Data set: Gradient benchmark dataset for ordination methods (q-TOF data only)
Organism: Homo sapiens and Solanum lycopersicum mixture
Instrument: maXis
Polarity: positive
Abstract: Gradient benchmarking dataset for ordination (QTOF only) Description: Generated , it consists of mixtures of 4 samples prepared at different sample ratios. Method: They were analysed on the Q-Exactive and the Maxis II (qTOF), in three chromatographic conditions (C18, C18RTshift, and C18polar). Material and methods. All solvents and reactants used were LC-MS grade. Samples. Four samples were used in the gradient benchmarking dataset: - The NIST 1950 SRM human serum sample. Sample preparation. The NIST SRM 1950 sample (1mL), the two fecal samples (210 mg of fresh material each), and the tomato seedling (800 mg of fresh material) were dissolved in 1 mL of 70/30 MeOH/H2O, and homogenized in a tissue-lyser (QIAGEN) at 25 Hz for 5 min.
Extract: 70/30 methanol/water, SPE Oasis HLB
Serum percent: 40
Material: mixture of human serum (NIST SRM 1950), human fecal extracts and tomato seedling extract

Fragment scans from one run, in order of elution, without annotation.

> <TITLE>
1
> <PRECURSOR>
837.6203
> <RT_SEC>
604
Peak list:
ion 200.0919: 3
ion 223.0981: 2
ion 289.0714: 2
ion 293.2459: 3
ion 321.2885: 2
ion 351.1432: 2
ion 357.2178: 2
ion 375.2513: 16
ion 376.2647: 5
ion 484.3536: 13
ion 485.2582: 4
ion 485.3589: 100
ion 486.3637: 31
ion 487.3658: 5
ion 835.4677: 2

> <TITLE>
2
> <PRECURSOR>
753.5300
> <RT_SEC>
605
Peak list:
ion 184.0708: 2
ion 342.2746: 4
ion 375.1756: 3
ion 375.2502: 80
ion 376.2535: 22
ion 377.2579: 4
ion 401.2668: 100
ion 402.2711: 24
ion 403.2784: 12

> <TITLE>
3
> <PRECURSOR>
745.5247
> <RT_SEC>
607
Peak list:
ion 333.2386: 3
ion 375.2511: 100
ion 376.2543: 24
ion 377.2554: 5
ion 393.2611: 93
ion 394.2653: 22
ion 395.2691: 4

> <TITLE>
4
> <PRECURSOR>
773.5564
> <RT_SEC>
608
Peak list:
ion 333.2444: 3
ion 393.2621: 100
ion 394.2668: 22
ion 395.2710: 4
ion 401.2618: 12
ion 402.2655: 4
ion 403.2831: 61
ion 404.2855: 15
ion 405.2887: 3

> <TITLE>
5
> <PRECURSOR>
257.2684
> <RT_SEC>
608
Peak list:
ion 86.0997: 18
ion 88.0742: 26
ion 89.0810: 13
ion 102.0921: 68
ion 103.0956: 13
ion 115.9686: 15
ion 117.9572: 13
ion 125.0972: 13
ion 144.1398: 22
ion 145.9895: 15
ion 159.9913: 12
ion 161.1388: 16
ion 173.0148: 16
ion 186.1837: 26
ion 200.2050: 13
ion 217.8869: 14
ion 225.8810: 22
ion 228.8969: 18
ion 230.8861: 13
ion 246.9013: 18
ion 257.2673: 100

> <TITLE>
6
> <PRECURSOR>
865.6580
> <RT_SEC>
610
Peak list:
ion 227.1017: 7
ion 321.2796: 7
ion 322.2791: 3
ion 401.2769: 2
ion 402.2630: 2
ion 403.2794: 26
ion 404.2866: 7
ion 405.2868: 4
ion 483.3445: 16
ion 484.3503: 28
ion 485.3577: 100
ion 486.3607: 29
ion 487.3161: 2
ion 487.3645: 3

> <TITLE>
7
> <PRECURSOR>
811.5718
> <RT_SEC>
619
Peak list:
ion 184.0696: 5
ion 401.2654: 22
ion 402.2665: 6
ion 431.3160: 2
ion 433.2931: 100
ion 434.2965: 30
ion 435.3042: 6

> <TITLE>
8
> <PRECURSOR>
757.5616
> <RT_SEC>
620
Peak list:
ion 184.0744: 5
ion 379.2500: 2
ion 379.2837: 15
ion 380.2843: 3
ion 401.2665: 100
ion 402.2684: 22
ion 403.2737: 3

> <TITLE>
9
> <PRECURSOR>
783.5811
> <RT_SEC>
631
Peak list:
ion 184.0733: 5
ion 401.2665: 100
ion 402.2699: 37
ion 403.2731: 7
ion 405.2982: 31
ion 406.3002: 6

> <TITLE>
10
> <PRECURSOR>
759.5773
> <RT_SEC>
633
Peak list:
ion 184.0722: 7
ion 345.2742: 2
ion 377.2665: 100
ion 378.2695: 24
ion 379.2748: 3
ion 401.2641: 4
ion 402.2688: 3
ion 405.2975: 83
ion 406.2997: 20
ion 407.3047: 2

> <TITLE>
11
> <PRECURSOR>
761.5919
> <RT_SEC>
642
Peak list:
ion 184.0738: 4
ion 377.2669: 20
ion 378.2697: 5
ion 379.2826: 45
ion 380.2850: 11
ion 405.2977: 100
ion 406.3013: 28
ion 407.3029: 3

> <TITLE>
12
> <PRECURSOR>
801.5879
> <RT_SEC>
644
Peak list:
ion 359.2502: 4
ion 401.2633: 3
ion 402.2840: 4
ion 405.2516: 4
ion 405.2980: 60
ion 406.2988: 14
ion 407.3010: 3
ion 417.2619: 6
ion 418.2697: 2
ion 419.1941: 2
ion 419.2777: 100
ion 420.2783: 27
ion 421.2794: 3

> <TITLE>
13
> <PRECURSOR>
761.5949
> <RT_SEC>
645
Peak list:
ion 184.0736: 11
ion 377.2670: 88
ion 378.2699: 21
ion 379.2811: 26
ion 380.2849: 8
ion 401.2668: 5
ion 402.2674: 7
ion 403.2770: 3
ion 405.2974: 100
ion 406.3000: 31
ion 407.3031: 3

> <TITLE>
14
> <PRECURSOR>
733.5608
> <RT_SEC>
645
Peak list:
ion 377.2663: 100
ion 378.2707: 26
ion 379.2807: 22
ion 380.2841: 3

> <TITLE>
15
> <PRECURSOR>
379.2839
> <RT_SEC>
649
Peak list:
ion 95.0908: 8
ion 121.1025: 9
ion 131.0865: 13
ion 133.1004: 9
ion 140.9858: 11
ion 161.1385: 8
ion 179.0170: 14
ion 183.0085: 9
ion 187.0082: 11
ion 189.0055: 22
ion 191.0053: 11
ion 199.0261: 10
ion 203.0241: 8
ion 240.0525: 8
ion 241.0533: 8
ion 275.0712: 10
ion 277.2169: 9
ion 295.1074: 8
ion 319.1147: 9
ion 336.1657: 14
ion 361.2846: 11
ion 379.2836: 100

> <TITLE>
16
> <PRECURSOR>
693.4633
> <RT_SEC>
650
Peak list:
ion 167.0364: 7
ion 174.9900: 11
ion 181.0491: 6
ion 185.0115: 10
ion 189.0073: 29
ion 203.0234: 14
ion 205.0177: 7
ion 209.0843: 7
ion 225.0426: 31
ion 227.0394: 6
ion 239.0601: 17
ion 334.1664: 6
ion 335.1541: 25
ion 336.1672: 9
ion 337.1059: 9
ion 337.1678: 100
ion 337.2730: 7
ion 338.1719: 17
ion 339.1661: 34
ion 340.1713: 6
ion 355.1903: 25
ion 379.2846: 9

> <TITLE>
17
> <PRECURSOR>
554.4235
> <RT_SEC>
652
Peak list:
ion 95.0885: 5
ion 97.1009: 6
ion 109.1035: 5
ion 131.0015: 11
ion 149.0087: 12
ion 167.0182: 9
ion 191.0198: 5
ion 198.1340: 5
ion 207.1290: 5
ion 223.0486: 20
ion 244.1586: 7
ion 265.2496: 5
ion 321.2108: 29
ion 322.2154: 8
ion 339.2202: 100
ion 339.2888: 10
ion 340.2259: 17
ion 357.2313: 22
ion 362.2404: 5
ion 376.2752: 17
ion 376.7773: 5
ion 395.2454: 9

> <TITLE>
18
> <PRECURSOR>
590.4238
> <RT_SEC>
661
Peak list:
ion 98.9754: 10
ion 109.1020: 8
ion 113.0592: 7
ion 135.1137: 7
ion 210.1295: 93
ion 219.0168: 18
ion 219.1339: 43
ion 303.2705: 8
ion 321.2785: 50
ion 322.2802: 10
ion 335.2267: 15
ion 359.2260: 100
ion 360.2304: 23
ion 363.2213: 12
ion 377.2357: 80
ion 378.2408: 19
ion 400.2754: 54
ion 400.7753: 23
ion 401.2360: 59
ion 402.2385: 15
ion 419.2458: 25
ion 420.2563: 7

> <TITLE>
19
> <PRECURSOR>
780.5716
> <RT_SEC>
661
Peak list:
ion 210.1279: 7
ion 219.1338: 4
ion 321.2783: 2
ion 400.2744: 22
ion 400.7755: 12
ion 401.2778: 4
ion 403.2820: 100
ion 404.2858: 11

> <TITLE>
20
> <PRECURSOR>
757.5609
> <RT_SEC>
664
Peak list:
ion 184.0737: 20
ion 377.2665: 24
ion 378.2697: 5
ion 403.2817: 100
ion 404.2855: 25
ion 405.2881: 3

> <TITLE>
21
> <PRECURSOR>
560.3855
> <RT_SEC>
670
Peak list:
ion 95.0501: 12
ion 113.0602: 18
ion 157.0157: 6
ion 169.0178: 5
ion 173.0106: 11
ion 175.0095: 6
ion 181.0533: 7
ion 183.0314: 10
ion 185.0254: 7
ion 187.0298: 5
ion 197.0463: 16
ion 199.0414: 9
ion 201.0423: 7
ion 209.0861: 11
ion 211.0681: 8
ion 277.2531: 100
ion 278.2579: 18
ion 295.2623: 12
ion 309.1740: 7
ion 367.1907: 5
ion 399.2003: 5
ion 411.2012: 6

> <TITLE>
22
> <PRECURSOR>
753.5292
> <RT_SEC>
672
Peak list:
ion 342.2799: 2
ion 377.2658: 100
ion 378.2182: 2
ion 378.2705: 19
ion 379.2673: 2
ion 399.1920: 2
ion 399.2493: 52
ion 400.2563: 15
ion 401.2564: 3
ion 403.2847: 7
ion 750.5569: 2

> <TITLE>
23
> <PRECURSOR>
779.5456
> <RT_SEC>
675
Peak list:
ion 133.1030: 4
ion 149.0981: 2
ion 162.1348: 3
ion 184.0730: 18
ion 223.0871: 3
ion 253.1522: 3
ion 254.1516: 2
ion 263.2060: 2
ion 307.2291: 8
ion 325.1720: 2
ion 339.1983: 2
ion 392.2844: 6
ion 395.2747: 3
ion 399.2494: 73
ion 400.2020: 3
ion 400.2542: 20
ion 401.2559: 4
ion 403.2831: 100
ion 404.2840: 16
ion 405.2628: 3
ion 405.3013: 6
ion 446.3088: 2

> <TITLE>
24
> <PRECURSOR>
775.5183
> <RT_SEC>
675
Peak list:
ion 119.0863: 7
ion 140.0859: 4
ion 147.0861: 5
ion 151.1130: 5
ion 184.0692: 5
ion 187.1300: 4
ion 215.1855: 4
ion 260.0942: 4
ion 267.0994: 4
ion 273.1867: 5
ion 365.2292: 6
ion 383.9678: 4
ion 392.2858: 6
ion 393.2483: 5
ion 395.2793: 14
ion 396.2903: 6
ion 399.2503: 100
ion 400.2569: 14
ion 403.2828: 37
ion 404.3109: 6
ion 597.4111: 5
ion 613.4670: 5

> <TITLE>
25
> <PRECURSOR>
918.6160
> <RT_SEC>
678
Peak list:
ion 159.1179: 3
ion 227.1399: 3
ion 236.0918: 7
ion 319.2414: 7
ion 337.2538: 20
ion 338.2559: 7
ion 339.2591: 3
ion 357.2745: 3
ion 358.2798: 2
ion 485.3595: 5
ion 490.2957: 100
ion 491.3061: 34
ion 492.3008: 6
ion 508.3044: 12
ion 509.3052: 4
ion 526.3194: 10
ion 846.5619: 6
ion 847.5676: 3
ion 882.5719: 4
ion 900.6105: 6
ion 901.6001: 3
ion 918.6143: 3

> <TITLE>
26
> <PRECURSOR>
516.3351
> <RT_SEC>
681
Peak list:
ion 104.0526: 6
ion 131.0846: 4
ion 132.0458: 8
ion 134.0603: 41
ion 151.0398: 5
ion 153.0429: 5
ion 160.0402: 79
ion 161.0473: 10
ion 176.9603: 5
ion 178.0491: 100
ion 179.0491: 7
ion 179.1026: 5
ion 196.0601: 19
ion 197.0711: 5
ion 220.0412: 5
ion 220.0632: 5
ion 238.0708: 44
ion 239.0773: 8
ion 259.9854: 4
ion 345.1747: 4
ion 401.1959: 4
ion 423.3387: 4

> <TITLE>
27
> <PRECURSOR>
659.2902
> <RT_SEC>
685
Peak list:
ion 117.9641: 3
ion 165.0383: 2
ion 178.0440: 2
ion 184.0694: 3
ion 195.1043: 2
ion 209.0822: 2
ion 258.1152: 2
ion 271.1112: 2
ion 279.1144: 3
ion 285.1038: 2
ion 292.0937: 2
ion 302.0921: 2
ion 335.2473: 4
ion 339.2828: 3
ion 349.1191: 2
ion 391.1623: 2
ion 395.1731: 3
ion 597.4129: 2
ion 613.2965: 2
ion 655.2590: 2
ion 657.3470: 2
ion 659.2865: 100

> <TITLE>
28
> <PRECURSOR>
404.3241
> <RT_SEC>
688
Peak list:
ion 103.0556: 10
ion 107.0873: 5
ion 117.9573: 5
ion 119.9534: 4
ion 120.0814: 100
ion 121.0841: 8
ion 123.1212: 5
ion 133.9759: 5
ion 138.0628: 5
ion 147.1208: 4
ion 149.0500: 5
ion 150.9585: 5
ion 151.0082: 5
ion 161.1435: 4
ion 166.0874: 8
ion 191.1023: 5
ion 204.9708: 4
ion 209.0716: 5
ion 247.9293: 6
ion 252.9259: 4
ion 311.9536: 6
ion 395.9720: 5

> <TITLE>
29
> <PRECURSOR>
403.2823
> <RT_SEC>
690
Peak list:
ion 113.0611: 17
ion 115.9606: 7
ion 117.9623: 6
ion 118.9749: 5
ion 120.0795: 18
ion 125.0246: 6
ion 135.0826: 4
ion 148.9577: 5
ion 166.0912: 5
ion 195.1367: 5
ion 224.9382: 4
ion 229.0807: 4
ion 229.9887: 5
ion 244.9231: 4
ion 246.9192: 5
ion 248.9818: 5
ion 267.9380: 5
ion 269.1029: 5
ion 269.9387: 4
ion 319.1923: 5
ion 322.2061: 4
ion 403.2803: 100

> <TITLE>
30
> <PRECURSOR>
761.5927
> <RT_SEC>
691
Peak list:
ion 125.0218: 3
ion 184.0737: 12
ion 381.2978: 9
ion 382.2983: 2
ion 403.2816: 100
ion 404.2852: 28
ion 405.2868: 4

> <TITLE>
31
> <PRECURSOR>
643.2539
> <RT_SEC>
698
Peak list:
ion 91.0474: 2
ion 119.0889: 3
ion 171.0801: 2
ion 184.0739: 4
ion 197.0815: 4
ion 251.1297: 2
ion 266.1752: 2
ion 271.1225: 2
ion 281.1324: 2
ion 285.1807: 2
ion 293.1753: 2
ion 295.9038: 2
ion 298.8047: 2
ion 309.1699: 3
ion 359.2436: 3
ion 375.1878: 2
ion 403.2936: 2
ion 583.3771: 2
ion 640.4207: 2
ion 641.4388: 5
ion 641.5153: 3
ion 643.2540: 100

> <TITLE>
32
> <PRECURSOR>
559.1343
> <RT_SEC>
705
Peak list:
ion 115.0737: 2
ion 149.0992: 2
ion 217.0243: 3
ion 224.0642: 5
ion 225.0479: 10
ion 226.0615: 5
ion 227.0378: 2
ion 229.0390: 3
ion 243.0901: 2
ion 266.9957: 2
ion 285.0212: 4
ion 286.0074: 3
ion 287.0076: 3
ion 291.0684: 3
ion 299.0661: 3
ion 300.0615: 5
ion 301.2267: 3
ion 356.0780: 4
ion 357.0727: 8
ion 358.0716: 3
ion 557.4600: 2
ion 559.1350: 100

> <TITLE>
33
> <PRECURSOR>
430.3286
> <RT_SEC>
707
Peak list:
ion 91.0559: 6
ion 96.0928: 5
ion 119.9945: 7
ion 120.0812: 100
ion 121.0848: 16
ion 135.0026: 5
ion 149.1034: 6
ion 151.0772: 6
ion 158.8278: 5
ion 161.0914: 6
ion 166.0861: 22
ion 191.1818: 6
ion 194.9156: 6
ion 205.9364: 5
ion 213.0480: 6
ion 229.1951: 8
ion 232.0323: 7
ion 253.0942: 5
ion 260.8971: 5
ion 281.0289: 5
ion 353.2330: 8
ion 411.3053: 5

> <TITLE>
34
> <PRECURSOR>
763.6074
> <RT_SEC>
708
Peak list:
ion 184.0724: 11
ion 236.1655: 2
ion 250.1766: 6
ion 266.1734: 2
ion 309.2570: 2
ion 355.2657: 4
ion 357.2800: 4
ion 379.2817: 100
ion 380.2843: 23
ion 381.2841: 2
ion 407.3139: 46
ion 408.3146: 11

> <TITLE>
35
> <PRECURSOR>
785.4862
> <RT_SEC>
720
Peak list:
ion 184.0733: 62
ion 185.0780: 6
ion 186.0781: 3
ion 243.0842: 3
ion 273.1792: 3
ion 279.2397: 4
ion 321.1669: 4
ion 339.2682: 4
ion 355.2629: 3
ion 365.1299: 4
ion 401.3035: 24
ion 402.3031: 3
ion 403.2936: 8
ion 405.2986: 100
ion 406.3033: 22
ion 407.3184: 3
ion 464.2878: 3
ion 491.2597: 16
ion 492.2658: 5
ion 535.2943: 6
ion 783.4921: 5
ion 785.4820: 56

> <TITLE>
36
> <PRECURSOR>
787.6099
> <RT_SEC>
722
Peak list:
ion 184.0723: 34
ion 293.2021: 2
ion 330.1581: 2
ion 375.2745: 2
ion 403.2821: 6
ion 405.2098: 2
ion 405.2980: 100
ion 406.3024: 22
ion 407.3092: 5
ion 491.2477: 5
ion 492.2587: 3
ion 535.2880: 4
ion 785.4786: 21

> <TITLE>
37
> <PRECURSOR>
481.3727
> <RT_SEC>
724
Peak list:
ion 85.0302: 71
ion 107.0886: 69
ion 110.0359: 100
ion 145.9628: 65
ion 162.0106: 64
ion 179.0683: 68
ion 191.0499: 66
ion 195.0928: 66
ion 207.1045: 69
ion 237.1129: 66
ion 239.8821: 79
ion 245.0348: 73
ion 257.0628: 86
ion 263.1260: 69
ion 267.0751: 77
ion 278.1109: 88
ion 289.9925: 66
ion 296.9432: 94
ion 305.1031: 65
ion 307.1126: 69
ion 324.9560: 79
ion 390.9861: 67

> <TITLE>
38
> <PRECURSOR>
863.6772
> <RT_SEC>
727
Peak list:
ion 211.8741: 3
ion 233.0242: 3
ion 267.0979: 4
ion 271.0435: 3
ion 305.2860: 4
ion 323.3026: 3
ion 333.1647: 3
ion 337.1957: 6
ion 363.1999: 3
ion 368.1934: 4
ion 378.1964: 3
ion 379.2116: 4
ion 405.3006: 15
ion 406.3013: 5
ion 417.2610: 3
ion 481.2645: 5
ion 481.2975: 6
ion 481.3667: 100
ion 482.3723: 21
ion 483.3477: 18
ion 484.3556: 3
ion 485.3475: 6

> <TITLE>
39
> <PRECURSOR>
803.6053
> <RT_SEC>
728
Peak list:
ion 184.0746: 4
ion 361.2692: 6
ion 405.2969: 61
ion 406.3005: 19
ion 419.2776: 3
ion 421.2929: 100
ion 422.2965: 21
ion 423.2947: 3

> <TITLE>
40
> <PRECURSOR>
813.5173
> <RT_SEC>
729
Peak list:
ion 91.0359: 2
ion 133.1047: 2
ion 184.0759: 7
ion 227.1006: 2
ion 255.1237: 2
ion 261.2270: 2
ion 311.1674: 2
ion 337.2775: 3
ion 347.2816: 2
ion 383.1472: 2
ion 392.9942: 2
ion 405.3038: 5
ion 419.2828: 2
ion 421.2853: 3
ion 433.3331: 2
ion 519.2930: 21
ion 520.2984: 6
ion 535.2912: 20
ion 536.2997: 3
ion 573.4807: 2
ion 639.3079: 2
ion 813.5087: 100

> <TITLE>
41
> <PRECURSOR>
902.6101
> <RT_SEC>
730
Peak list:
ion 109.1014: 3
ion 184.0758: 4
ion 192.0646: 4
ion 201.1608: 5
ion 219.0567: 3
ion 221.1528: 5
ion 236.0984: 5
ion 309.2463: 5
ion 322.2381: 3
ion 339.2677: 16
ion 340.2822: 4
ion 344.1965: 3
ion 356.2625: 4
ion 357.2813: 15
ion 492.3096: 100
ion 493.3135: 25
ion 494.3121: 7
ion 501.7839: 3
ion 543.1958: 3
ion 669.5071: 3
ion 848.5883: 4
ion 864.5957: 5

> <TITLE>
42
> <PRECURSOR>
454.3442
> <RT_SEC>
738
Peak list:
ion 131.0876: 8
ion 151.0779: 5
ion 151.9433: 5
ion 157.0123: 8
ion 172.0497: 31
ion 179.0723: 5
ion 181.0472: 5
ion 192.0930: 5
ion 205.1950: 6
ion 223.1472: 6
ion 224.0593: 5
ion 224.0958: 8
ion 228.2340: 5
ion 251.0845: 5
ion 286.1883: 6
ion 287.0817: 6
ion 305.2866: 17
ion 306.2871: 6
ion 307.2876: 5
ion 314.2585: 7
ion 367.2538: 5
ion 454.3409: 100

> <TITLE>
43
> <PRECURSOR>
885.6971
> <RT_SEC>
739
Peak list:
ion 305.2830: 3
ion 454.3416: 100
ion 455.3460: 33
ion 456.3506: 5
ion 885.6876: 9

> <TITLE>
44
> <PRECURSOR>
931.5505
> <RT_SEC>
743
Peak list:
ion 211.1604: 30
ion 213.1624: 32
ion 214.0347: 38
ion 261.2168: 30
ion 334.1996: 30
ion 351.1172: 39
ion 376.2908: 30
ion 383.1886: 34
ion 439.1320: 33
ion 472.3190: 32
ion 475.2992: 34
ion 511.3189: 33
ion 526.1704: 36
ion 539.0512: 33
ion 550.1331: 36
ion 566.9742: 32
ion 653.3063: 100
ion 659.3600: 30
ion 760.4351: 31

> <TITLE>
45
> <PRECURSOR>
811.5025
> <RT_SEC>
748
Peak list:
ion 135.1171: 3
ion 184.0742: 48
ion 184.9915: 3
ion 185.0741: 7
ion 315.1600: 3
ion 315.1982: 6
ion 335.2616: 4
ion 337.2771: 3
ion 340.2806: 3
ion 357.2807: 8
ion 358.2799: 3
ion 373.2656: 3
ion 381.3079: 3
ion 399.3278: 3
ion 417.3393: 3
ion 519.2904: 27
ion 520.2989: 5
ion 533.2720: 7
ion 773.5919: 4
ion 774.6006: 3
ion 808.5344: 4
ion 811.4938: 100

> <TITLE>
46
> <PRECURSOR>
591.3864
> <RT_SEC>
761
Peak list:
ion 104.1066: 7
ion 123.0816: 7
ion 184.0761: 13
ion 184.8917: 10
ion 204.0482: 12
ion 206.0639: 100
ion 207.0696: 11
ion 218.0674: 11
ion 251.0469: 7
ion 307.0730: 41
ion 308.0757: 27
ion 321.0919: 12
ion 328.1974: 7
ion 348.2488: 10
ion 403.3221: 6
ion 470.3421: 35
ion 471.3453: 32
ion 472.3409: 10
ion 560.0217: 8
ion 573.3723: 9
ion 589.3961: 10
ion 591.3821: 8

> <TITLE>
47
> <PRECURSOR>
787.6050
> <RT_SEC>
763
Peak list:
ion 184.0733: 53
ion 185.0775: 8
ion 186.0766: 4
ion 313.2746: 6
ion 323.2984: 3
ion 360.2932: 2
ion 360.3330: 2
ion 405.2153: 2
ion 405.2982: 100
ion 406.3024: 27
ion 407.3061: 3
ion 507.5098: 2
ion 524.5036: 8
ion 525.5135: 5
ion 526.5137: 2
ion 672.4979: 3
ion 785.5791: 2

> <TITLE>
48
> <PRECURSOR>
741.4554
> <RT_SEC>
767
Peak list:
ion 121.1073: 3
ion 149.1312: 3
ion 209.0847: 4
ion 225.0473: 4
ion 279.0891: 4
ion 281.1385: 4
ion 306.2724: 11
ion 307.2211: 4
ion 336.1539: 3
ion 337.1667: 7
ion 337.2798: 3
ion 339.1252: 3
ion 341.1559: 5
ion 360.9453: 4
ion 437.2008: 4
ion 485.1913: 4
ion 491.2603: 47
ion 492.2671: 16
ion 493.2661: 3
ion 573.4873: 4
ion 629.4412: 5
ion 741.4501: 100

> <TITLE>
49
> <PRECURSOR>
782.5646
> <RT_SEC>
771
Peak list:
ion 86.0991: 3
ion 135.1202: 3
ion 146.9832: 6
ion 147.1225: 3
ion 161.1307: 3
ion 175.1446: 3
ion 184.0736: 100
ion 185.0791: 4
ion 208.0686: 3
ion 215.1787: 3
ion 231.1597: 3
ion 274.1186: 4
ion 297.2196: 3
ion 313.2788: 5
ion 339.2671: 5
ion 385.2693: 4
ion 464.2838: 35
ion 465.2860: 12
ion 466.2838: 5
ion 482.2892: 3
ion 524.5159: 3
ion 525.5129: 4

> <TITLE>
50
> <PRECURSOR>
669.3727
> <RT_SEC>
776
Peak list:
ion 145.0289: 6
ion 147.1166: 5
ion 163.1181: 5
ion 284.8210: 6
ion 286.0304: 27
ion 287.0319: 8
ion 287.2094: 5
ion 306.2804: 100
ion 307.2831: 33
ion 318.0550: 19
ion 319.0657: 6
ion 346.0800: 9
ion 364.0819: 11
ion 366.1397: 6
ion 407.1410: 7
ion 498.4730: 6
ion 540.3684: 6
ion 622.0179: 7
ion 623.0251: 5
ion 634.1729: 5
ion 666.3705: 6
ion 669.3652: 15

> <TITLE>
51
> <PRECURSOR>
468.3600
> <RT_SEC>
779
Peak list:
ion 122.1070: 5
ion 165.0938: 5
ion 174.1356: 6
ion 186.0645: 7
ion 196.0736: 5
ion 204.0731: 12
ion 251.1662: 5
ion 276.1375: 5
ion 297.0839: 5
ion 305.2896: 16
ion 345.1196: 5
ion 399.7997: 6
ion 451.3577: 5
ion 468.3595: 100

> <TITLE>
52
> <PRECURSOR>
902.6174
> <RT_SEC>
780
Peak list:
ion 215.1820: 2
ion 229.1588: 3
ion 236.0933: 2
ion 321.2602: 3
ion 322.2512: 3
ion 339.2691: 12
ion 340.2697: 2
ion 357.2800: 7
ion 358.2828: 3
ion 410.2337: 2
ion 492.3110: 100
ion 493.3140: 38
ion 494.3230: 7
ion 510.3222: 5
ion 511.3218: 3
ion 848.5826: 3
ion 849.5894: 3
ion 866.5943: 3
ion 867.6064: 2
ion 884.5991: 4
ion 902.6061: 3

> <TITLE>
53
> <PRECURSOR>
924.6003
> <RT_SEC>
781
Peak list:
ion 187.0891: 2
ion 279.9909: 2
ion 280.1690: 2
ion 291.1115: 2
ion 307.0710: 2
ion 333.1966: 2
ion 339.1520: 2
ion 369.3381: 1
ion 415.2824: 2
ion 469.3952: 2
ion 532.3131: 8
ion 533.3008: 3
ion 677.9627: 2
ion 733.3188: 1
ion 922.0120: 11
ion 923.0179: 3
ion 924.5944: 100

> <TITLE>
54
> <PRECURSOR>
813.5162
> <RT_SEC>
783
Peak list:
ion 95.0813: 4
ion 120.0604: 4
ion 184.0754: 14
ion 185.0777: 3
ion 191.1061: 4
ion 200.1638: 3
ion 209.1631: 3
ion 244.1255: 4
ion 248.0133: 3
ion 339.2899: 6
ion 351.1145: 3
ion 363.2453: 3
ion 409.3291: 5
ion 412.1799: 3
ion 462.1775: 3
ion 509.2315: 3
ion 519.2841: 12
ion 520.3085: 3
ion 535.2827: 9
ion 698.5031: 4
ion 810.5599: 3
ion 813.5102: 100

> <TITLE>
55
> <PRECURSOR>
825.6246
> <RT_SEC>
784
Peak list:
ion 135.1183: 4
ion 161.1341: 3
ion 184.0773: 2
ion 227.1835: 3
ion 253.1924: 4
ion 287.2043: 2
ion 289.2159: 3
ion 315.2296: 2
ion 339.2675: 3
ion 357.2789: 15
ion 358.2804: 5
ion 379.2984: 3
ion 380.2977: 4
ion 395.3121: 2
ion 397.3103: 100
ion 398.3108: 25
ion 399.3196: 5
ion 415.3288: 4
ion 423.3072: 12
ion 424.3094: 5
ion 437.1908: 3
ion 771.5919: 3

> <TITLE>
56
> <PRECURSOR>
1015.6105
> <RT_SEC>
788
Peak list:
ion 122.0361: 4
ion 145.1032: 6
ion 251.0899: 5
ion 291.2172: 6
ion 366.2605: 4
ion 413.2173: 4
ion 517.3946: 5
ion 527.4642: 4
ion 567.2716: 4
ion 573.3371: 6
ion 574.5150: 4
ion 575.4931: 6
ion 607.2917: 15
ion 608.2827: 7
ion 609.3034: 4
ion 615.4556: 6
ion 616.4583: 6
ion 629.2712: 100
ion 630.2826: 41
ion 631.2724: 12
ion 725.9669: 4
ion 882.3463: 4

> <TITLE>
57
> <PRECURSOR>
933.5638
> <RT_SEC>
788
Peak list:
ion 148.0782: 5
ion 149.0974: 5
ion 313.2723: 8
ion 314.2765: 8
ion 351.2706: 5
ion 352.1977: 6
ion 367.2015: 5
ion 472.0018: 5
ion 492.3591: 7
ion 558.3706: 5
ion 575.4121: 5
ion 616.4559: 5
ion 629.2493: 7
ion 629.2915: 7
ion 655.3201: 14
ion 674.5386: 6
ion 681.3573: 9
ion 683.3842: 7
ion 769.6395: 5
ion 792.0299: 5
ion 829.2208: 7
ion 933.5578: 100

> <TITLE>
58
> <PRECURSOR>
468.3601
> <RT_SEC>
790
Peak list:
ion 123.0427: 3
ion 160.0770: 9
ion 165.0959: 3
ion 166.0965: 4
ion 181.0837: 5
ion 186.0668: 25
ion 187.0721: 4
ion 191.0063: 3
ion 204.0952: 3
ion 205.0797: 3
ion 207.1787: 3
ion 209.0815: 3
ion 215.1127: 3
ion 227.0379: 3
ion 285.1820: 6
ion 305.2836: 8
ion 306.2992: 3
ion 309.1224: 3
ion 309.1708: 3
ion 344.2021: 3
ion 465.2922: 4
ion 468.3563: 100

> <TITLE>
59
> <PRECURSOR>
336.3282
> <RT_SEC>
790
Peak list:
ion 91.0610: 4
ion 97.1034: 6
ion 98.0613: 14
ion 111.1205: 4
ion 123.1216: 4
ion 134.0630: 5
ion 140.1082: 7
ion 144.9961: 4
ion 149.1211: 4
ion 182.1537: 9
ion 193.0483: 4
ion 211.8550: 4
ion 218.8715: 6
ion 220.1979: 5
ion 223.0897: 5
ion 266.2479: 11
ion 280.2643: 11
ion 336.3241: 100

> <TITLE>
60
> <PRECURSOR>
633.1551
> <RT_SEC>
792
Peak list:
ion 131.0853: 6
ion 171.1098: 8
ion 207.1397: 9
ion 223.0639: 10
ion 225.0488: 12
ion 226.0411: 6
ion 285.0021: 7
ion 297.0736: 6
ion 299.0688: 7
ion 301.0533: 9
ion 355.0604: 10
ion 357.0675: 11
ion 361.0285: 7
ion 413.3691: 8
ion 519.4004: 8
ion 520.3965: 6
ion 571.3835: 7
ion 615.4865: 6
ion 630.4702: 11
ion 631.4061: 7
ion 631.4767: 7
ion 633.1498: 100

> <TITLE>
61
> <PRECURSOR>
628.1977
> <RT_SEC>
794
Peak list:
ion 167.0552: 9
ion 223.0641: 55
ion 224.0633: 17
ion 225.0437: 43
ion 226.0431: 6
ion 267.0023: 10
ion 281.0490: 12
ion 285.0100: 67
ion 286.0077: 19
ion 287.0080: 6
ion 299.0623: 55
ion 300.0618: 19
ion 301.0576: 9
ion 341.0158: 7
ion 355.0692: 100
ion 356.0708: 28
ion 357.0662: 15
ion 359.0274: 32
ion 360.0300: 11
ion 361.0281: 6
ion 371.1042: 10
ion 429.0829: 11

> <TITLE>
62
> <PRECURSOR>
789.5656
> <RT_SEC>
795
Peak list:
ion 184.0748: 5
ion 210.0987: 1
ion 215.1747: 1
ion 288.9374: 1
ion 337.2764: 1
ion 351.2535: 1
ion 357.2724: 2
ion 358.2895: 1
ion 359.3006: 1
ion 397.2744: 5
ion 398.2788: 2
ion 415.2836: 5
ion 416.2852: 1
ion 787.4879: 1
ion 789.5623: 100

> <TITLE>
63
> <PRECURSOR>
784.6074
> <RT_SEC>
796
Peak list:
ion 124.9972: 4
ion 184.0733: 100
ion 185.0763: 5
ion 215.1810: 2
ion 263.2048: 2
ion 321.2487: 2
ion 339.2661: 7
ion 340.2618: 3
ion 357.2008: 2
ion 357.2807: 75
ion 358.2814: 21
ion 359.2806: 4
ion 731.5621: 3
